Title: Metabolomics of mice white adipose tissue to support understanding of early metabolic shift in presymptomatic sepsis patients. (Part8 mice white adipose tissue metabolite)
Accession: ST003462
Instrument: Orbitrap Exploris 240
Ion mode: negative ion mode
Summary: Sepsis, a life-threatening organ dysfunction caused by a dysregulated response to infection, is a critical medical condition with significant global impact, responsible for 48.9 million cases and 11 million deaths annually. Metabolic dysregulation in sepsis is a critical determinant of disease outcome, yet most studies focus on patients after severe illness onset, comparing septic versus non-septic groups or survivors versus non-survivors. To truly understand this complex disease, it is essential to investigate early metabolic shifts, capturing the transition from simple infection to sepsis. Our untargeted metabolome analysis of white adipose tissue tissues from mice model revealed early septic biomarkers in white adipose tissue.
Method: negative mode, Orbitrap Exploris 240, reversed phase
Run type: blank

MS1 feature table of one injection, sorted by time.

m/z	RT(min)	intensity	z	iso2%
306.925	10.88	2.8e4	-	-
815.679	10.88	2.6e4	-	-
477.778	10.89	3.5e4	-	-
679.705	10.89	3.1e4	-	-
339.858	10.90	2.7e4	-	-
482.811	10.90	2.6e4	-	-
860.678	10.91	4.0e4	-	-
437.814	10.91	3.8e4	-	-
673.743	10.91	3.7e4	-	-
305.870	10.91	3.6e4	-	-
617.768	10.91	3.6e4	-	-
517.779	10.91	3.4e4	-	-
182.902	10.91	3.4e4	-	-
244.884	10.91	3.2e4	-	-
408.843	10.91	3.2e4	-	-
594.838	10.91	2.8e4	-	-
404.954	10.91	2.8e4	-	-
126.905	10.91	2.8e4	-	-
181.908	10.92	4.3e4	-	-
294.880	10.92	4.2e4	-	-
186.934	10.92	3.9e4	-	-
418.846	10.92	3.7e4	-	-
530.792	10.92	3.7e4	-	-
256.921	10.92	3.7e4	-	-
238.858	10.92	3.6e4	-	-
131.935	10.92	3.5e4	-	-
170.833	10.92	3.2e4	-	-
432.182	10.92	3.1e4	-	-
766.695	10.92	3.0e4	-	-
533.808	10.92	2.5e4	-	-
201.867	10.93	4.3e4	-	-
202.929	10.93	3.7e4	-	-
452.923	10.94	3.5e4	-	-
672.780	10.96	4.3e4	-	-
464.803	10.96	4.1e4	-	-
143.914	10.96	3.6e4	-	-
86.947	10.96	3.2e4	-	-
123.911	10.96	2.8e4	-	-
390.873	10.97	5.0e4	-	-
288.936	10.97	4.9e4	-	-
